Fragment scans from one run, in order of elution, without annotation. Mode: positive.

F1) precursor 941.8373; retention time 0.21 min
138.0556/10.4
145.0507/8.7
147.1141/10.3
163.0619/20.4
168.0665/11.8
204.0876/27.0
277.1420/4.8
325.1147/6.0
353.0927/6.0
366.1390/5.7
423.0405/4.9
439.1408/15.4
527.1583/28.7
528.1614/8.1
689.2142/100.0
690.2159/31.6
691.2167/6.8
705.1890/5.8
851.2740/6.3
938.3184/13.1
938.8196/8.5
939.3181/6.0

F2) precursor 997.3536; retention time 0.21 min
147.1137/4.8
156.0778/2.5
163.0601/8.6
168.0693/2.4
175.1197/2.6
204.0866/6.9
325.1158/5.4
326.1348/2.9
365.1089/5.0
379.1211/5.7
439.1465/5.1
493.1950/3.3
527.1589/36.3
528.1594/4.3
543.1341/2.9
689.2106/100.0
690.2155/28.6
691.2203/9.4
705.1901/6.4
711.1861/3.5
809.1699/6.8
851.2545/3.8

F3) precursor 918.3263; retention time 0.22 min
163.0616/3.6
234.0987/4.0
249.0761/6.3
365.1086/7.3
439.1415/8.0
527.1592/63.5
528.1629/11.7
529.1657/3.7
543.1287/4.2
591.1496/4.9
689.2116/100.0
690.2115/22.1
691.2173/9.4
705.1833/4.2
706.1891/3.9
809.1713/6.6
842.7556/4.3
851.2607/17.0
852.2750/5.3
873.2455/17.6
874.2452/7.6
875.2399/3.9

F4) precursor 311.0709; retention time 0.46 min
84.0812/3.2
110.0707/2.3
116.0719/2.2
120.0534/1.9
124.0390/2.0
126.0570/1.7
128.0506/13.6
129.0519/2.1
130.0868/3.3
134.0615/2.1
136.0762/2.7
142.0477/2.0
145.0527/2.8
146.0609/100.0
147.0645/6.4
151.0900/1.6
164.0709/2.1
166.0622/13.3
166.0873/1.6
172.0413/7.8
177.1061/1.6
213.1238/1.7

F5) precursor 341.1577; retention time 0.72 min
110.0705/8.7
135.0562/35.5
153.0645/21.2
163.0505/36.1
178.0740/26.7
181.0619/52.3
192.0769/56.1
203.0010/14.1
205.0719/10.9
218.0930/76.3
220.0737/17.0
220.1095/36.3
221.0126/15.7
224.0788/11.5
236.1044/95.8
237.1052/17.4
238.0834/26.1
240.1119/30.7
264.0981/54.0
282.1094/100.0
283.1142/10.4
341.1572/34.1

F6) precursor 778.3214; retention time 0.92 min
85.0284/7.7
126.0559/27.2
127.0408/9.5
138.0559/34.5
145.0506/16.6
163.0609/30.5
168.0662/32.8
173.0931/69.6
174.0959/13.1
186.0770/16.2
204.0873/100.0
205.0920/13.5
228.1359/26.1
274.1407/32.8
329.1825/30.6
366.1407/17.8
431.2146/21.3
501.2674/17.7
532.2620/32.3
533.2647/9.0
704.3464/31.0
705.3495/15.7

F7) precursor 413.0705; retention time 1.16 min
120.0809/33.3
130.0535/5.7
147.0447/7.8
171.0749/4.7
181.0500/100.0
182.0538/15.1
199.0900/4.7
203.0334/47.6
213.1226/5.8
215.0210/7.1
220.0627/4.5
235.1076/12.7
294.1151/4.4
378.1752/5.1
413.0716/9.0

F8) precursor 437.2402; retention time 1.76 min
110.0721/7.0
130.0676/9.2
159.0909/8.7
180.1518/5.1
188.0728/5.3
222.1549/9.9
266.1514/8.0
274.0690/5.3
306.2173/5.0
317.0178/5.7
349.2228/9.1
350.2110/14.6
375.2512/5.8
393.2487/12.0
394.2588/6.9
395.1693/4.8
395.2329/8.6
419.2300/5.4
437.2428/100.0

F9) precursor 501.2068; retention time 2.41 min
84.0828/9.4
86.0983/6.6
110.0719/9.1
116.0719/13.5
126.0547/7.8
130.0891/13.9
145.0614/5.9
156.0768/7.1
181.0512/6.4
187.1082/9.5
187.1438/5.6
217.1201/7.5
258.1473/6.5
272.1639/5.8
274.1046/6.1
284.1576/7.0
286.1422/6.9
297.1455/100.0
298.1477/12.8
299.1481/7.8
387.1922/6.8
501.2042/8.4

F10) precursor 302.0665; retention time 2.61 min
70.0657/5.1
85.0286/5.0
98.9767/15.5
110.0710/12.8
110.9770/5.9
127.0398/61.4
128.0449/4.5
140.9866/6.9
143.0034/4.9
152.0723/4.6
158.9989/4.9
164.9871/100.0
165.9892/4.4
168.9821/4.7
181.0512/5.7
182.9970/45.6
185.0749/5.4
201.0067/29.4
219.0204/4.9
225.0075/12.5
243.1054/5.4
249.0090/7.1

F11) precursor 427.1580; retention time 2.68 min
70.0661/8.3
72.0815/3.0
86.0976/4.1
128.1074/7.1
136.0636/3.9
150.0783/100.0
151.0807/6.5
155.0831/2.4
159.1139/4.3
171.1146/2.2
173.1288/9.2
187.1089/3.9
201.1225/2.8
213.1249/14.1
216.0934/5.3
229.1557/77.3
230.1075/2.0
230.1577/8.0
282.1206/2.1
295.1157/6.1
300.1108/3.3
425.1909/2.1

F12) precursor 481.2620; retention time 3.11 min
84.0814/8.6
110.0721/11.5
116.0722/6.7
120.0834/10.5
121.0866/5.8
130.0645/5.8
130.0883/9.2
136.0727/8.6
151.0389/7.6
156.0780/8.4
162.0546/6.1
164.0708/5.8
181.0497/10.5
184.0748/8.6
201.1252/11.2
211.1460/11.9
229.1535/7.5
239.1440/5.9
255.1352/10.1
277.1176/7.2
464.2777/5.9
481.2623/100.0

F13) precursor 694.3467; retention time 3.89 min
126.0229/10.6
159.1180/2.9
197.1347/2.3
199.1498/2.2
215.1422/2.3
224.0600/3.6
253.1950/4.4
307.2437/11.0
308.2457/2.9
325.2570/2.2
335.2384/10.4
336.2413/3.5
350.1445/4.2
353.2498/2.2
368.1527/2.1
460.2525/11.7
461.2549/3.2
478.2626/100.0
479.2656/32.1
480.2658/11.6
496.2735/10.7
497.2758/4.1

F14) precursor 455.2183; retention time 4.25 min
93.0459/2.2
95.0613/2.5
95.0894/1.8
110.0727/30.4
111.0750/5.9
112.0886/1.9
130.0509/4.3
131.0878/2.7
140.0712/2.9
145.0287/7.8
148.0633/2.3
156.0776/28.5
157.0802/4.5
177.0552/33.8
178.0600/5.3
279.1720/2.4
406.3074/34.4
407.3091/11.9
408.3205/3.6
409.3273/3.0
452.3127/100.0
453.3154/45.7

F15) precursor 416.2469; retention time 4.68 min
85.0302/4.7
95.0857/5.3
97.0108/3.2
119.0875/4.5
121.1047/3.3
132.0130/32.1
133.1030/4.8
137.0959/3.5
151.0586/3.9
163.1115/3.6
180.1398/3.5
195.0857/5.1
198.1487/5.6
223.0832/4.3
238.1263/3.4
256.1383/15.7
259.0997/16.0
284.1331/3.8
302.1427/100.0
303.1471/18.1
304.1441/6.7
414.2870/4.6

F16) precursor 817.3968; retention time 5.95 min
99.0064/3.2
165.0925/3.8
185.0069/2.1
199.0224/2.2
201.0017/2.9
203.0175/17.1
205.1935/2.3
241.0322/5.6
297.0203/2.1
315.0336/7.6
331.0298/2.2
359.0242/14.1
361.0389/100.0
362.0411/11.9
377.0337/30.3
378.0385/3.3
379.0475/6.0
695.3735/6.3
696.3818/2.4
697.3845/2.8
815.3817/99.6
817.3958/74.6

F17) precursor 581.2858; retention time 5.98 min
123.0457/4.6
186.0906/3.9
188.1075/40.5
203.1188/88.0
204.1238/11.2
216.1394/18.9
217.1431/4.9
218.1538/6.5
230.1561/10.0
332.1655/7.3
347.1753/11.0
348.1875/6.1
349.1931/78.3
350.1969/15.8
388.2271/16.7
389.2263/15.4
390.2295/10.8
405.2545/100.0
406.2598/26.4
407.2553/3.9
525.2190/6.3
581.2855/77.3

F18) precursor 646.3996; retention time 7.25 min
181.0099/1.9
187.0748/1.1
199.0228/7.6
468.3670/1.2
469.3654/100.0
470.3694/28.0
471.3741/4.7
472.3775/1.0
627.3881/2.3
628.3913/1.1
646.4008/6.2

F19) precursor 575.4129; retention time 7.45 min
140.0665/5.5
148.0037/11.1
531.2621/11.5
575.4125/100.0

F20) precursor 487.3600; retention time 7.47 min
163.1491/1.9
263.0475/7.3
319.1122/23.1
320.1141/3.9
375.1732/30.8
376.1781/3.9
377.1801/2.5
485.3182/2.1
487.3600/100.0

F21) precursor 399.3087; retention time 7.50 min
123.0427/7.3
137.0618/6.0
161.1351/5.5
311.2961/53.8
312.3029/10.0
399.3079/100.0

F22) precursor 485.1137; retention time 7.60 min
147.1143/4.0
184.8893/5.8
219.1127/18.5
245.1304/9.8
260.1514/7.0
263.0461/29.2
264.0510/6.4
319.1088/52.2
320.1144/9.8
375.1163/4.2
375.1721/100.0
376.1750/8.6
431.2400/6.5
448.0908/5.4
485.1114/20.5

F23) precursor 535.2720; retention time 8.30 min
184.8898/5.9
282.2805/3.7
366.3773/4.4
397.3673/16.5
398.3703/5.0
434.2519/3.4
435.2573/5.1
436.2537/4.7
447.2229/4.5
506.2293/4.5
507.2757/12.1
508.2827/3.5
533.3676/2.9
535.2700/100.0

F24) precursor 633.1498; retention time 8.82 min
225.0580/2.3
251.1280/2.7
283.2630/2.8
329.2402/4.7
357.0746/2.6
358.0623/3.4
629.5922/2.3
630.0805/2.2
630.4023/3.1
630.4768/3.9
633.1503/100.0

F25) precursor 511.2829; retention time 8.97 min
85.1055/1.9
102.0921/1.8
125.0958/2.0
142.9395/100.0
144.9386/2.0
160.9459/3.1
228.2353/3.7
230.2477/1.9
256.2645/42.9
257.2675/5.8
274.2746/3.7
283.2654/45.7
284.2671/8.3
311.2973/5.3
369.3531/1.9
509.2653/2.0

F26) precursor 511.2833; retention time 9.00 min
123.0456/1.3
142.9396/100.0
144.9362/3.3
184.8898/2.7
228.2321/2.7
256.2645/16.4
257.2681/2.7
274.2799/1.6
283.2648/17.8
284.2717/1.8
311.2963/1.7
312.2976/1.0
511.2805/1.0

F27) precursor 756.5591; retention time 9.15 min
184.0736/0.7
756.5593/100.0

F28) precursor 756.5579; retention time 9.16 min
184.0742/0.6
284.8156/0.5
756.5585/100.0

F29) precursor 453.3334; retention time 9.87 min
90.9781/5.8
184.8888/30.2
187.0368/100.0
188.0404/14.4
216.9269/6.1
451.2630/10.5
453.3349/8.6

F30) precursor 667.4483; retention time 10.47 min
90.9782/14.4
158.9652/45.2
200.9544/16.7
226.9521/100.0
283.2708/4.3
311.2957/76.8
312.2969/14.7
362.9270/7.2
664.5056/5.3
664.5599/5.0
665.3465/5.4
665.4357/6.8
667.4513/77.2

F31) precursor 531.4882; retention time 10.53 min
64.9802/2.0
90.9781/21.6
123.0423/2.1
158.9657/33.1
200.9571/7.0
211.0981/2.0
226.9506/19.7
228.9547/2.2
529.2996/2.9
529.3464/3.4
529.4103/4.4
529.4568/4.8
531.4874/100.0

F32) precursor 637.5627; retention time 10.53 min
90.9773/1.8
123.0430/1.5
158.9657/3.8
181.0855/1.1
200.9525/4.6
216.9288/1.4
226.9515/13.5
252.8754/1.0
255.0601/0.9
283.2661/4.3
311.2963/4.7
312.2993/1.4
635.1489/1.0
635.3734/1.4
635.4396/1.2
637.5645/100.0

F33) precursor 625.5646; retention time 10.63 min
158.9650/8.1
200.9526/2.7
216.9238/10.5
218.9219/6.3
226.9525/15.2
287.9450/2.9
331.9528/4.1
340.3557/3.3
351.9669/2.7
367.3704/6.3
393.9661/3.2
415.9800/2.5
455.9914/3.6
475.9942/4.9
477.9859/8.5
540.0052/12.3
541.0026/2.7
558.0123/6.1
622.0279/100.0
623.0311/38.8
624.0282/6.9
625.5645/95.3

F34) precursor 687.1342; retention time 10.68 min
80.9495/2.9
137.0589/2.0
158.9653/9.9
209.0838/1.9
216.9209/6.3
218.9220/3.9
226.9531/13.0
321.2448/4.5
553.4562/2.0
619.4675/8.6
620.4714/2.8
627.5653/1.8
684.5471/2.4
685.3537/4.9
685.4352/100.0
685.5339/5.0
687.1316/45.4

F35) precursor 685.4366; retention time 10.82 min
216.9232/0.7
685.4360/100.0

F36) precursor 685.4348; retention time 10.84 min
685.4352/100.0

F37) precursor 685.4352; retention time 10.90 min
685.4354/100.0

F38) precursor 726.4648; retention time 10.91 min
685.4356/100.0
686.4386/50.9
687.4423/12.0
688.4445/1.8

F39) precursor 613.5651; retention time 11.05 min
90.9774/2.5
137.0606/1.1
195.1000/1.5
223.0922/1.2
237.1089/2.3
251.1296/1.9
255.2352/4.3
256.2401/1.5
267.1222/1.3
283.2645/35.5
284.2653/5.5
285.2700/1.6
311.1438/1.9
311.2940/3.5
351.1716/1.4
610.4983/2.1
610.5748/7.3
611.5148/2.6
611.5785/3.4
613.5645/100.0

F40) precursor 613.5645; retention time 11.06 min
90.9811/1.0
123.0427/1.3
158.9632/0.9
181.0860/1.2
197.0784/1.1
226.9501/1.6
255.2321/2.6
283.2646/26.3
284.2700/6.6
311.2970/3.3
336.3349/1.6
353.3573/1.4
369.1820/1.0
427.2313/0.9
463.2570/0.9
610.4920/1.7
610.5803/5.4
611.3022/1.2
611.3392/1.5
611.5812/3.5
613.5627/100.0

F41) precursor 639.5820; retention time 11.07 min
195.1030/1.3
200.9527/4.1
204.1040/2.9
216.9246/1.8
217.0818/1.2
226.9517/3.3
232.1344/21.7
233.1409/2.2
267.1191/1.4
283.2643/13.9
284.2695/2.7
293.1436/1.3
311.2958/10.3
312.2968/1.3
393.2302/1.2
624.4333/1.2
637.3562/2.6
637.5240/1.3
639.5803/100.0

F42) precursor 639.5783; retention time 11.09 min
90.9752/1.2
158.9643/2.7
200.9519/2.7
204.1046/2.5
226.9527/2.3
232.1345/13.1
233.1398/1.8
235.0966/0.9
279.1205/0.8
283.2639/10.5
311.2932/6.5
437.1920/0.8
636.6058/0.8
637.3793/0.9
639.5816/100.0

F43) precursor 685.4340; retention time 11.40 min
90.9772/1.1
132.9874/1.4
137.0623/1.0
158.9666/1.8
195.0989/2.0
216.9259/2.4
226.9528/5.7
243.9416/2.6
279.1202/1.3
295.1530/1.3
559.5180/2.3
683.3100/1.1
683.4427/3.6
683.6365/1.8
685.4365/100.0

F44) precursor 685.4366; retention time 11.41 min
90.9774/1.4
123.0445/1.6
137.0576/1.5
158.9653/3.5
181.0857/1.0
195.1011/2.2
216.9236/3.5
221.1185/1.0
226.9540/5.4
237.1126/2.0
243.9372/1.5
307.1487/1.2
309.1313/1.2
311.1486/1.1
344.0190/1.2
411.2075/1.3
481.2738/0.9
683.3630/1.1
683.4312/2.7
683.5983/1.6
685.4360/100.0

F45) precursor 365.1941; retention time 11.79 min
90.9781/100.0
158.9651/83.3
163.0007/6.5
179.0688/11.6
221.1146/4.4
226.9525/45.1
235.1308/6.1
237.1095/8.6
295.1175/6.5
305.1367/10.4
307.1193/5.2
309.1764/5.6
324.3343/5.7
363.1868/10.9
363.2442/5.2

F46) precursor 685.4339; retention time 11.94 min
123.0429/1.6
137.0565/1.4
158.9646/3.5
197.0820/1.3
223.0975/1.4
226.9526/6.5
237.1101/1.7
243.9421/2.1
295.1558/1.4
399.2132/1.5
682.4019/1.4
683.3480/1.5
683.4423/3.1
683.6056/2.9
685.4354/100.0

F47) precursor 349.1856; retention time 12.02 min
235.0921/5.0
291.1571/3.4
293.1373/10.6
303.1905/2.8
347.1806/5.2
349.1840/100.0

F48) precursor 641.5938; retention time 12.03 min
123.0419/2.3
158.9666/1.3
181.0848/1.1
200.9540/2.3
216.9234/2.1
243.9442/1.1
283.2645/22.9
284.2654/2.9
311.2949/19.5
312.2992/5.7
638.6064/9.8
639.3988/2.6
639.6039/4.2
641.5942/100.0

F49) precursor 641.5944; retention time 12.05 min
90.9773/2.4
158.9649/1.6
179.0678/1.3
184.8874/1.4
200.9533/4.2
216.9237/1.1
226.9498/3.0
237.1116/1.5
267.1219/1.2
283.2646/20.7
284.2712/5.4
311.2948/13.0
312.3032/4.5
638.5510/1.0
638.6055/8.7
639.4144/2.3
639.6113/5.9
641.5947/100.0

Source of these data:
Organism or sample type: Mus musculus
Mass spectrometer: maXis
Study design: Fecal metabolomics of mice in a study of how CRTAM modulation affects the balance between gut microbiota and the mucosal immune system, at baseline and during enteric Salmonella infection. Fecal samples were collected from individual mice at several days around infection, alongside extraction blanks.
Sex: female
Health: healthy
Extract: 50% methanol
Method: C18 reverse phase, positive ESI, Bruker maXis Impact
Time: day 0
Material: feces
Treatment: Salmonella infection
Title: SEED - Mouse Fecal Samples
